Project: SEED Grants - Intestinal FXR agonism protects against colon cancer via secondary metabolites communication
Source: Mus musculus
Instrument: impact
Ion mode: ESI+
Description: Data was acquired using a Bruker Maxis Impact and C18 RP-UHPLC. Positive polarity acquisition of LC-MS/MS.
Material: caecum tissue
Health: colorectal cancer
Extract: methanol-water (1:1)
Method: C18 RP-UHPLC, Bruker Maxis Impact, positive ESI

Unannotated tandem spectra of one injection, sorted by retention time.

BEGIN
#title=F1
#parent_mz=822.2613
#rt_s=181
#mass RA
205.081 100
187.069 86
718.327 78
417.124 54
629.279 37
740.310 33
159.077 32
302.099 32
782.284 31
580.181 30
695.219 28
346.086 25
383.155 24
719.326 24
782.777 23
314.136 22
552.197 21
630.279 18
END

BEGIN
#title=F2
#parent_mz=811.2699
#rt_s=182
#mass RA
718.325 100
205.081 77
629.277 50
187.071 39
417.125 36
314.133 31
719.328 29
302.097 27
401.166 26
383.154 26
346.089 26
695.214 25
279.096 22
580.188 20
630.280 20
170.044 18
509.152 17
136.075 16
END

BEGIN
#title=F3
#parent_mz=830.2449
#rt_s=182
#mass RA
790.260 100
790.761 52
718.324 37
791.267 33
205.080 27
417.125 27
793.272 27
582.206 19
782.272 18
443.139 17
159.075 15
793.778 15
629.272 14
824.258 14
302.099 12
187.069 12
741.299 11
719.333 11
END

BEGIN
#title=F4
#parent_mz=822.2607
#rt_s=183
#mass RA
443.139 100
721.234 79
718.322 48
383.154 45
205.080 43
296.123 32
606.207 31
629.281 30
314.129 29
444.140 26
722.234 25
201.121 24
782.290 24
401.165 22
187.069 19
199.107 19
159.077 19
213.085 17
END

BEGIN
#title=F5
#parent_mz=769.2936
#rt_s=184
#mass RA
261.088 100
233.094 86
729.817 61
226.118 46
331.199 44
729.314 42
505.156 39
244.166 31
231.096 28
640.228 28
395.708 25
104.053 25
730.314 24
730.830 23
374.116 22
188.073 22
668.216 21
136.074 21
END

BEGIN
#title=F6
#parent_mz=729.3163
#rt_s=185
#mass RA
233.094 100
261.090 80
226.118 72
244.163 66
188.073 44
331.195 41
136.076 33
245.074 28
565.294 23
505.161 21
418.229 20
234.100 18
374.117 17
408.139 16
262.090 15
241.078 15
198.123 14
566.301 14
END

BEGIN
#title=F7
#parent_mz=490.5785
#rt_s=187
#mass RA
288.202 100
110.072 66
175.118 48
143.117 40
277.139 28
86.095 21
129.100 18
479.197 18
253.090 14
158.089 14
111.073 13
201.123 13
271.175 12
140.077 12
289.205 12
213.136 11
340.130 11
137.075 11
END

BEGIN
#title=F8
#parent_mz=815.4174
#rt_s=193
#mass RA
260.105 100
615.347 89
388.164 77
149.075 36
815.416 30
743.407 29
243.078 26
487.233 23
371.138 20
616.352 19
104.052 17
389.247 16
744.407 16
101.071 16
616.269 15
389.166 15
488.240 14
257.123 14
END

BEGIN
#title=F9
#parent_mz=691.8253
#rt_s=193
#mass RA
217.083 100
219.132 97
120.079 93
189.085 87
207.114 41
132.101 41
235.107 33
346.118 32
129.100 28
230.146 21
220.140 20
447.165 20
171.071 19
473.709 19
500.248 18
509.737 18
474.715 18
354.140 16
END

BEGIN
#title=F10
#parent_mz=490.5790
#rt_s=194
#mass RA
288.201 100
110.072 91
143.117 54
175.119 38
253.088 36
277.134 36
334.171 29
236.060 24
158.093 24
271.173 23
112.087 20
273.134 19
176.120 17
140.075 17
325.672 16
171.110 14
113.068 14
181.115 13
END

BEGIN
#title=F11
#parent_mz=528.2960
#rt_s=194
#mass RA
216.097 100
105.066 30
181.060 29
237.133 28
199.070 17
254.161 13
188.101 9
522.266 8
217.101 8
164.034 7
425.211 7
350.216 6
286.138 6
189.122 6
195.111 5
225.169 5
198.088 5
212.138 5
END

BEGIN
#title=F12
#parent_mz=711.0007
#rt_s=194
#mass RA
355.160 100
460.701 78
215.101 62
492.241 54
708.316 47
276.166 39
169.096 34
461.201 31
240.133 28
213.086 28
468.244 22
175.118 22
670.304 21
314.170 21
187.107 20
356.163 20
185.091 19
709.320 17
END

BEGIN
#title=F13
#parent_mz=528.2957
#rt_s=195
#mass RA
216.097 100
105.066 49
181.059 33
199.069 33
237.133 29
254.160 19
188.101 14
217.101 12
164.035 12
195.111 12
212.143 11
185.103 11
425.212 9
522.271 9
442.236 8
113.069 8
225.170 8
350.219 7
END

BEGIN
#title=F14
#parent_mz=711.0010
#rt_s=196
#mass RA
355.161 100
215.101 67
460.700 63
708.320 46
492.243 45
276.166 37
213.085 36
240.133 27
461.204 25
169.097 23
356.161 21
185.091 21
709.320 20
187.105 19
454.229 19
468.246 19
244.092 17
452.194 16
END

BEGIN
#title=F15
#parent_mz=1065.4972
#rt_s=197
#mass RA
920.394 100
908.916 83
1065.502 69
921.404 46
909.919 45
355.159 42
215.102 28
897.438 27
909.416 27
276.162 24
1019.463 23
492.246 19
781.402 17
454.239 17
468.247 17
240.129 15
910.415 15
482.261 14
END

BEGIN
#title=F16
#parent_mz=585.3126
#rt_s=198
#mass RA
227.103 100
199.106 97
245.185 44
527.257 40
570.296 23
471.285 21
340.185 19
197.104 18
86.097 16
132.101 16
558.010 15
472.288 15
375.698 13
328.144 13
482.230 13
389.693 12
284.134 12
298.137 11
END

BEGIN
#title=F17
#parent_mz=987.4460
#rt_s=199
#mass RA
764.295 100
765.298 33
429.162 21
355.160 19
645.236 19
746.285 13
627.225 11
766.300 11
863.367 10
897.432 10
781.408 9
314.134 9
516.194 8
553.295 8
231.097 8
217.080 8
213.086 7
314.170 7
END

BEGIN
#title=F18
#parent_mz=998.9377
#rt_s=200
#mass RA
764.294 100
841.853 38
998.938 32
765.298 31
355.160 29
215.101 29
786.274 27
842.355 26
429.160 24
314.169 21
231.096 18
627.231 14
169.097 14
645.237 13
766.301 13
217.082 13
516.195 11
787.275 11
END

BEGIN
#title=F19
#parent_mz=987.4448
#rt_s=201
#mass RA
764.294 100
765.299 33
429.161 29
355.159 27
627.228 17
645.241 16
217.082 13
314.132 13
746.288 13
897.434 11
863.362 11
498.183 10
516.196 10
231.097 10
213.088 10
781.412 9
215.101 9
468.243 8
END

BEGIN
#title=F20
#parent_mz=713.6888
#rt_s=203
#mass RA
209.101 100
443.203 92
713.683 62
390.198 44
639.325 44
710.365 41
331.196 37
356.172 35
355.685 34
425.193 33
225.099 32
181.109 31
338.162 29
390.696 29
468.255 28
110.073 28
159.112 27
268.167 27
END

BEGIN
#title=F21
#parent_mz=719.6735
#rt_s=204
#mass RA
355.159 100
241.117 92
340.186 45
694.337 41
460.703 34
213.123 32
276.166 29
708.319 28
492.238 28
508.278 25
242.120 20
670.307 20
461.199 18
169.095 18
240.131 18
468.248 18
331.124 17
356.163 17
END

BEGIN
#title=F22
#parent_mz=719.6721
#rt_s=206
#mass RA
241.119 100
355.157 97
694.340 46
460.697 44
340.186 42
213.124 40
695.348 35
492.239 33
276.166 28
708.320 26
356.162 25
169.098 22
404.219 19
579.316 18
213.092 18
437.243 16
240.134 15
185.089 15
END

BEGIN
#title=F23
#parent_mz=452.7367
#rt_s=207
#mass RA
263.138 100
408.234 49
120.080 38
237.134 36
209.139 28
195.112 24
380.240 24
112.087 22
361.187 21
371.206 21
254.161 19
264.140 19
155.081 18
157.106 18
274.154 17
167.117 13
192.112 11
363.213 11
END

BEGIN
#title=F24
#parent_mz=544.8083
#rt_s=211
#mass RA
187.143 100
215.137 27
183.146 14
268.164 13
188.145 12
175.117 10
446.271 10
259.138 10
86.096 7
143.119 6
353.253 6
104.054 6
211.144 5
328.706 5
217.134 5
219.082 4
276.162 4
215.113 4
END

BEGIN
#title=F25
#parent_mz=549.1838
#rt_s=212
#mass RA
549.184 100
513.206 10
514.207 3
515.199 2
211.105 2
169.081 2
477.234 2
215.135 2
157.095 2
187.146 2
266.153 2
86.097 2
349.166 2
271.116 2
365.132 2
275.099 2
129.101 2
429.149 2
END

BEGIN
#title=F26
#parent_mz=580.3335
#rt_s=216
#mass RA
173.127 100
201.123 67
267.131 41
215.138 38
187.143 28
166.086 17
362.207 10
277.116 10
380.218 9
314.206 9
128.108 9
174.132 8
211.135 7
296.198 7
213.162 6
129.100 5
221.130 5
203.099 5
END

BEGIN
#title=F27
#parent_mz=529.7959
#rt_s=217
#mass RA
221.128 100
270.105 36
213.088 36
116.074 35
129.100 34
355.193 24
251.157 15
255.149 15
223.143 13
296.180 12
253.172 11
186.095 11
349.187 11
341.215 11
439.272 10
271.109 10
158.094 10
176.109 10
END

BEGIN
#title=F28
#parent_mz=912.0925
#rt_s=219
#mass RA
885.437 100
885.771 89
885.103 74
221.127 55
886.106 54
244.163 35
886.445 22
270.106 16
886.772 14
226.153 13
802.733 13
226.118 12
331.197 10
802.399 8
851.421 8
249.122 7
803.071 7
850.924 7
END

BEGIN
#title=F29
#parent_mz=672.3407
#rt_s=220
#mass RA
216.096 100
306.157 23
242.149 21
227.101 18
329.144 16
105.066 16
181.059 15
649.332 14
324.154 14
175.117 14
258.108 13
315.180 13
131.115 12
329.177 12
371.187 11
630.823 10
129.104 10
631.323 10
END

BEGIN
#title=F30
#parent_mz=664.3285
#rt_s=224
#mass RA
221.128 100
270.106 93
244.164 68
120.080 41
129.103 28
226.116 27
331.199 26
622.031 23
136.075 18
565.299 18
383.189 17
226.153 16
155.078 15
198.121 15
355.201 14
222.128 14
418.230 13
176.103 11
END

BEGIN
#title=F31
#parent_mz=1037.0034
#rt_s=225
#mass RA
1037.001 100
242.148 40
785.363 40
561.299 23
460.258 19
355.231 18
361.183 18
302.096 17
232.141 17
399.223 17
674.382 17
327.237 16
185.130 15
286.142 15
789.409 14
316.114 14
171.112 13
470.270 13
END

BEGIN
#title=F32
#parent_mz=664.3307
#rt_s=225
#mass RA
221.128 100
120.079 67
270.107 56
136.075 33
622.030 32
213.090 25
129.102 23
147.113 22
245.168 22
191.118 21
244.162 21
331.196 16
418.222 15
198.126 14
215.139 13
355.197 13
222.125 12
138.087 12
END

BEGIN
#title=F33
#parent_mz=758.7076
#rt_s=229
#mass RA
216.096 100
355.041 64
333.060 47
356.052 31
129.099 28
329.183 20
242.149 17
199.068 16
385.048 16
181.059 15
217.104 14
105.066 14
159.091 13
586.269 13
335.059 12
241.082 12
565.257 12
225.126 11
END

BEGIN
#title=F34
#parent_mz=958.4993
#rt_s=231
#mass RA
958.500 100
827.404 28
300.169 20
659.337 18
941.479 18
810.380 16
399.195 15
669.305 14
159.092 13
697.299 13
828.407 13
511.218 12
316.126 11
714.326 11
272.177 11
286.112 10
141.101 10
698.291 10
END

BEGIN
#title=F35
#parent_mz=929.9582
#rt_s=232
#mass RA
216.097 100
329.182 53
657.321 40
929.958 37
500.306 31
242.146 29
329.144 26
638.325 24
586.283 22
639.318 22
371.190 20
380.145 17
658.328 16
457.242 16
187.143 15
692.363 15
822.446 14
258.107 14
END

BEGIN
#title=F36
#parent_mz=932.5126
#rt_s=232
#mass RA
216.098 100
929.958 53
657.321 46
932.509 44
929.453 42
500.307 41
586.286 35
329.181 32
242.149 30
930.464 29
442.232 25
258.112 24
587.348 23
930.964 22
371.192 21
638.331 20
330.183 19
346.207 19
END

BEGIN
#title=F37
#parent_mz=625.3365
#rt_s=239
#mass RA
622.028 100
623.030 30
540.006 13
477.990 6
558.017 4
541.009 4
393.968 3
625.334 3
475.993 3
455.987 3
331.951 2
413.975 2
351.957 2
END

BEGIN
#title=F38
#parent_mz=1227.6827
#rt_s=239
#mass RA
1227.687 100
1225.239 6
204.093 5
137.057 5
160.095 5
1224.935 4
552.230 4
105.065 4
850.722 4
386.169 4
851.390 4
289.156 4
312.135 4
498.229 4
1217.777 4
572.755 4
266.113 4
341.049 4
END

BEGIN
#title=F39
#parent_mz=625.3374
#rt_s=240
#mass RA
622.029 100
623.032 33
540.005 13
477.987 5
558.017 5
455.987 4
393.969 4
541.010 3
475.991 3
END

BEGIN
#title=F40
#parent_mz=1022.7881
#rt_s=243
#mass RA
411.198 100
283.137 90
215.103 77
1022.784 63
940.742 52
941.240 49
941.004 46
569.337 37
211.142 32
129.103 30
300.167 29
328.180 27
451.227 25
282.181 23
738.374 20
394.177 19
383.198 18
361.242 18
END

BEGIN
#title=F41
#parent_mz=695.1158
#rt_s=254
#mass RA
201.123 100
341.180 19
229.115 19
129.101 19
374.256 15
202.125 12
215.136 10
246.105 10
243.134 9
213.088 9
618.320 9
454.261 9
183.110 8
185.091 7
175.120 7
323.175 7
185.130 7
489.272 7
END

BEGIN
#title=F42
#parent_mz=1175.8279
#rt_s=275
#mass RA
651.308 100
371.208 82
399.199 79
252.136 76
819.423 47
818.421 46
779.360 43
652.312 42
1051.505 39
972.499 35
1052.012 34
1052.510 34
973.508 31
372.210 27
553.282 26
804.406 25
981.141 24
925.943 22
END

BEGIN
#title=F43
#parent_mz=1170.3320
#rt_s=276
#mass RA
399.202 100
651.312 86
371.202 78
252.135 71
818.417 49
972.496 48
1051.504 44
804.404 43
1052.010 38
650.329 37
652.309 36
553.281 33
819.430 33
1052.516 31
779.365 31
973.503 23
253.137 22
583.798 22
END

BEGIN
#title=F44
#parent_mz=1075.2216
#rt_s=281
#mass RA
648.371 100
397.243 75
252.133 74
818.424 67
399.199 58
371.205 57
649.372 44
553.271 27
804.409 24
398.250 23
551.312 23
972.491 19
973.496 16
816.463 16
805.405 15
400.208 15
819.407 14
406.210 13
END

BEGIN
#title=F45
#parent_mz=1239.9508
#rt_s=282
#mass RA
1141.553 100
818.417 96
371.205 82
399.201 78
252.133 60
1142.563 60
972.493 50
650.332 40
804.401 40
819.420 38
786.380 37
512.200 36
1143.560 32
400.203 28
372.212 24
890.420 23
583.236 23
567.295 20
END

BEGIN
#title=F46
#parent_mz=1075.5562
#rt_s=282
#mass RA
648.376 100
397.239 68
252.133 55
399.203 54
818.424 49
371.206 45
649.372 39
804.400 28
650.343 26
650.383 26
300.190 25
819.420 25
398.239 21
972.483 20
651.335 20
559.325 19
786.383 19
973.492 18
END

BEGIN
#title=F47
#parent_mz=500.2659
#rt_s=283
#mass RA
211.133 100
197.118 42
500.264 20
212.136 17
210.127 7
198.120 4
196.110 3
END

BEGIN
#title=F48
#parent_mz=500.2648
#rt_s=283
#mass RA
211.132 100
197.118 48
500.263 18
212.135 16
198.120 6
196.112 5
210.128 4
211.095 3
END

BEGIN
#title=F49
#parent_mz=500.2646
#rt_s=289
#mass RA
211.133 100
197.117 17
212.136 14
500.264 7
210.126 5
196.111 4
198.122 2
END

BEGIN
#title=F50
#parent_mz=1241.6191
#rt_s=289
#mass RA
1241.623 100
258.144 91
426.231 56
499.253 44
616.328 38
554.327 30
517.259 26
481.240 22
683.370 19
812.402 19
368.154 18
598.319 17
386.165 17
877.438 16
599.320 16
1170.584 16
588.329 15
813.415 14
END

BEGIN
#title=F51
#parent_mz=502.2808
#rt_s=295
#mass RA
211.132 100
197.117 98
502.279 59
212.138 18
210.128 15
198.124 12
487.254 9
250.180 8
196.113 7
303.151 7
98.921 6
198.207 6
135.118 6
173.165 5
197.085 5
326.816 5
160.121 5
195.107 5
END

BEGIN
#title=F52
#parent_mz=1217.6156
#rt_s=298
#mass RA
217.117 100
864.402 37
763.358 31
1140.552 29
547.279 29
1211.594 23
1141.559 21
764.360 20
977.482 19
373.218 17
676.332 16
978.491 16
865.408 16
1212.595 12
460.256 12
136.075 12
967.471 11
548.288 10
END

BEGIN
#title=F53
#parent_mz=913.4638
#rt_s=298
#mass RA
217.119 100
136.075 61
763.364 52
185.127 49
547.281 47
864.399 45
272.159 34
373.221 32
676.328 26
207.112 26
157.134 26
865.400 23
235.111 21
866.419 20
460.247 19
710.349 19
731.859 18
617.807 18
END

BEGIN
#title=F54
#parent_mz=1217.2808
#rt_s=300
#mass RA
217.117 100
864.406 47
763.359 46
1140.565 39
460.250 33
1211.587 32
547.284 27
676.329 25
977.484 24
373.217 19
1212.601 17
865.410 16
1141.555 14
765.366 13
250.181 13
931.457 12
710.346 12
966.966 12
END

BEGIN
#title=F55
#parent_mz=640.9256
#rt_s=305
#mass RA
201.123 100
129.102 52
248.158 24
187.143 16
341.180 15
230.152 14
229.116 13
215.142 13
199.072 12
110.071 12
202.127 11
188.154 11
200.098 10
312.152 10
357.221 10
226.118 10
246.102 9
84.083 9
END

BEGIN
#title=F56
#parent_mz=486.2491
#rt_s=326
#mass RA
213.113 100
214.116 21
198.090 10
212.104 9
274.144 6
146.059 5
185.117 4
164.070 3
197.115 3
486.256 3
170.094 3
238.141 2
256.148 2
182.094 2
END

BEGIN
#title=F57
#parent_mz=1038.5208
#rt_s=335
#mass RA
801.482 100
688.398 81
587.353 55
474.262 45
509.207 43
802.481 37
1017.411 34
914.565 34
240.137 33
159.089 33
361.188 32
243.107 29
228.133 29
201.122 28
565.750 25
136.074 25
474.197 25
689.399 25
END

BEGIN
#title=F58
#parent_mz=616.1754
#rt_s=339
#mass RA
616.176 100
557.163 45
558.165 12
555.166 5
614.179 5
559.168 3
498.158 2
556.178 2
543.147 1
499.145 1
598.154 1
END

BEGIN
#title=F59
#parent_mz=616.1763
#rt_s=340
#mass RA
616.176 100
557.162 49
558.166 15
614.180 6
498.148 4
555.167 4
559.169 3
556.166 1
543.145 1
499.152 1
END

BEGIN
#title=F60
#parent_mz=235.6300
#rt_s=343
#mass RA
183.101 100
184.105 35
197.118 34
182.094 12
198.125 12
166.076 9
155.081 9
180.079 7
146.055 6
181.093 5
168.087 5
119.070 5
163.070 4
171.099 4
185.107 4
179.037 4
169.093 4
148.046 3
END

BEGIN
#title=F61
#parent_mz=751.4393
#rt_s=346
#mass RA
437.192 100
337.232 28
438.193 26
338.237 14
439.199 7
337.103 5
201.118 4
251.090 3
184.077 3
401.336 3
366.135 3
419.232 3
555.221 3
437.302 3
411.160 2
218.149 2
118.069 2
91.064 2
END

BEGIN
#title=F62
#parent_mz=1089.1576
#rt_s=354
#mass RA
120.081 100
258.145 77
567.202 71
812.404 40
385.134 38
683.370 32
355.124 27
136.075 27
437.189 25
549.197 25
426.230 25
698.246 25
270.110 24
298.101 21
169.092 20
813.415 20
230.116 19
925.500 18
END

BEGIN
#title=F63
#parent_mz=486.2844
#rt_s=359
#mass RA
197.117 100
211.133 41
486.283 31
198.121 21
196.111 13
212.135 10
210.126 5
472.267 3
471.261 2
END

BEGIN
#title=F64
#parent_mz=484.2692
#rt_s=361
#mass RA
197.117 100
211.133 97
484.269 77
212.137 17
198.120 14
469.245 6
196.110 6
210.126 4
470.249 3
END

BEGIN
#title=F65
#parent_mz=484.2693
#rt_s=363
#mass RA
197.117 100
211.133 92
484.269 59
212.137 16
198.120 14
196.111 8
210.127 6
469.246 5
END

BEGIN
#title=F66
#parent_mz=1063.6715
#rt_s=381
#mass RA
520.338 100
544.339 95
184.072 49
521.343 28
545.343 27
542.321 24
104.107 22
1063.671 19
483.247 10
543.323 9
502.328 6
526.327 5
546.344 5
522.345 5
1061.655 4
185.075 3
484.252 3
END

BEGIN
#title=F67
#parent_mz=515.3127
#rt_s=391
#mass RA
459.247 100
104.107 27
313.273 24
146.981 13
478.328 10
460.251 6
216.979 5
184.072 4
479.330 3
485.775 3
415.220 2
240.098 2
449.197 2
515.309 2
END

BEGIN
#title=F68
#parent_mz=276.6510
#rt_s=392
#mass RA
184.073 100
190.961 85
216.975 85
104.107 51
124.999 50
198.967 37
228.977 36
180.957 28
162.945 24
192.963 24
167.026 24
149.011 23
154.940 23
112.989 18
131.000 16
118.920 14
86.100 14
262.034 13
END

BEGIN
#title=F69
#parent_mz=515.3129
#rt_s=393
#mass RA
459.247 100
104.107 29
313.273 28
146.980 17
478.328 9
184.073 6
460.252 5
216.978 5
415.220 3
479.331 3
314.274 2
515.313 2
240.096 2
86.098 2
END

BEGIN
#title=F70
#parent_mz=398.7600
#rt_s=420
#mass RA
337.204 100
319.195 39
355.213 24
296.293 16
338.208 14
331.215 14
163.012 14
313.206 11
184.070 9
124.998 9
216.974 7
339.216 7
340.218 6
86.096 5
297.296 5
335.187 5
137.002 4
321.207 4
END

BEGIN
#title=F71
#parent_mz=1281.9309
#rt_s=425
#mass RA
184.072 100
524.371 23
758.568 22
759.574 13
1281.931 12
525.370 7
185.075 5
760.575 4
END

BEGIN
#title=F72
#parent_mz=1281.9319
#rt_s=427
#mass RA
184.072 100
524.369 42
758.568 33
1281.931 18
759.571 14
525.378 11
780.548 7
185.075 5
760.577 5
506.355 2
781.551 2
198.084 2
526.374 2
END

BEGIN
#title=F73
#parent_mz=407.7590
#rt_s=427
#mass RA
184.070 100
335.167 88
337.201 65
163.013 62
319.197 57
124.999 43
181.021 36
333.151 28
334.168 27
355.212 25
338.217 24
331.217 23
255.999 20
86.095 20
130.998 19
203.017 18
336.167 18
264.263 17
END

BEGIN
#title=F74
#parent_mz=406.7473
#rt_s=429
#mass RA
335.165 100
184.073 95
163.014 79
337.202 75
333.145 57
319.199 37
86.097 35
125.000 31
355.216 28
262.251 27
181.023 27
334.167 27
155.014 26
338.201 24
189.005 23
140.982 22
170.995 21
352.174 18
END
